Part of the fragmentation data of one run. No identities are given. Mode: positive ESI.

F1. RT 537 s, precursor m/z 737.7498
#mass/charge	rel_int
737.7443	1000
632.6309	355
88.1133	250
650.6446	182
702.5648	137
702.5945	119
579.5489	94
264.2644	68
579.5174	51
438.3618	33
720.5190	31
179.0018	31
684.5444	31
684.5778	31
441.3827	25
369.3561	22
432.2895	16
180.9735	16
133.0973	13
59.0612	9
431.2820	8

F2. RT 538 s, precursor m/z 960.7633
#mass/charge	rel_int
925.7282	1000
599.5063	464
907.7625	236
925.8110	150
623.5040	145
621.4765	116
907.7955	105
339.2851	102
680.4956	91
900.6458	87
878.6970	77
943.7200	71
936.7508	71
942.7930	54
902.6736	52
819.5928	50
785.6528	49
607.5339	43
604.5284	43
599.4761	43
313.2708	41
285.2395	39
491.3968	39
88.1128	38
943.7838	36

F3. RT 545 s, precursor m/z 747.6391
#mass/charge	rel_int
747.6298	1000
184.0712	111
646.6437	60
59.0640	60
102.1294	31
369.3440	13

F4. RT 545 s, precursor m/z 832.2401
#mass/charge	rel_int
832.2376	1000
355.0729	238
184.0724	99
281.0473	73
221.0812	65
429.0909	61
815.6994	35
773.5253	34
503.1073	33
521.4556	28
773.4899	27
503.1161	25
577.1273	24
266.9908	20
415.0363	20
369.3522	19
649.5380	19
400.9833	15
341.0195	14
341.0321	14
281.0798	12
184.0938	10
341.0084	9
124.9997	8
185.0746	7
714.4854	7
649.5092	6
575.5195	6

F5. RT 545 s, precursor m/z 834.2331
#mass/charge	rel_int
834.2374	1000
184.0707	130
357.0717	94
589.4774	62
817.7051	61
775.5247	48
281.0508	47
688.5507	45
579.1500	41
503.0940	38
221.0846	38
816.5845	37
685.5347	34
355.0790	32
283.0532	29
356.0794	28
355.0600	28
817.6758	24
356.0618	24
282.0449	14
222.0935	13
185.0862	12
563.4748	10
505.1078	10
504.1218	10
356.1069	8

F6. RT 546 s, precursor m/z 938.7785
#mass/charge	rel_int
903.7440	1000
938.7749	873
601.5206	234
575.5035	151
623.5025	93
647.5061	84
577.5083	52
649.5173	39
621.4898	35
311.2452	35
573.4921	33
576.5090	30
885.7298	28
603.5302	23
599.4991	21

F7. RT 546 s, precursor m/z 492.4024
#mass/charge	rel_int
102.1290	1000
492.4020	451
475.3007	291
363.1749	202
419.2330	142
307.1080	109
251.0448	82
149.0214	75
60.0864	31
251.0849	22

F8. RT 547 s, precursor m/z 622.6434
#mass/charge	rel_int
622.6481	1000
268.2992	240
604.6481	165
354.3760	123
604.6288	114
605.6204	25
286.3341	12
620.6470	12
605.4700	12
254.2746	10
286.3130	9
369.3447	9
340.3515	9
605.6403	8

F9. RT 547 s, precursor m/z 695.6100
#mass/charge	rel_int
369.3540	1000
580.5367	430
327.2356	144
309.2391	58
370.3573	54
161.1319	51
243.2135	48
147.1170	46
407.2971	36
367.3346	31
287.2749	30
135.1169	25
175.1474	24
233.2261	24
219.2083	23
149.1328	23
215.1774	21
257.2240	21
201.1598	21

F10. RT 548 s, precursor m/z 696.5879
#mass/charge	rel_int
696.5848	1000
369.3512	385
370.3566	132
581.5412	41
293.2099	18
311.2238	17
243.2114	16
147.1162	16
161.1334	16
175.1471	14
328.2413	13
327.2323	13
309.2379	11
135.1158	10
215.1790	10
233.2263	10
257.2268	9
679.5691	9
203.1778	9
367.3430	9
259.2442	9
189.1648	8
217.1934	8

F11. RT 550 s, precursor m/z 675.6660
#mass/charge	rel_int
640.6284	1000
360.3524	210
675.6644	111
658.6373	22

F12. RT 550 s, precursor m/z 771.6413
#mass/charge	rel_int
771.6337	1000
689.5707	109
709.5639	71
711.5703	68
709.5419	68
59.0617	42
712.5771	35
360.3498	31
369.3549	29
711.6013	29
352.2240	28
713.5629	23
184.0691	22
753.5654	18
341.1873	16
431.2764	13
431.3116	13
688.5699	11
689.5954	11
515.4202	10
753.6161	9

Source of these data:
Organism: Homo sapiens
Material: plasma
Dataset: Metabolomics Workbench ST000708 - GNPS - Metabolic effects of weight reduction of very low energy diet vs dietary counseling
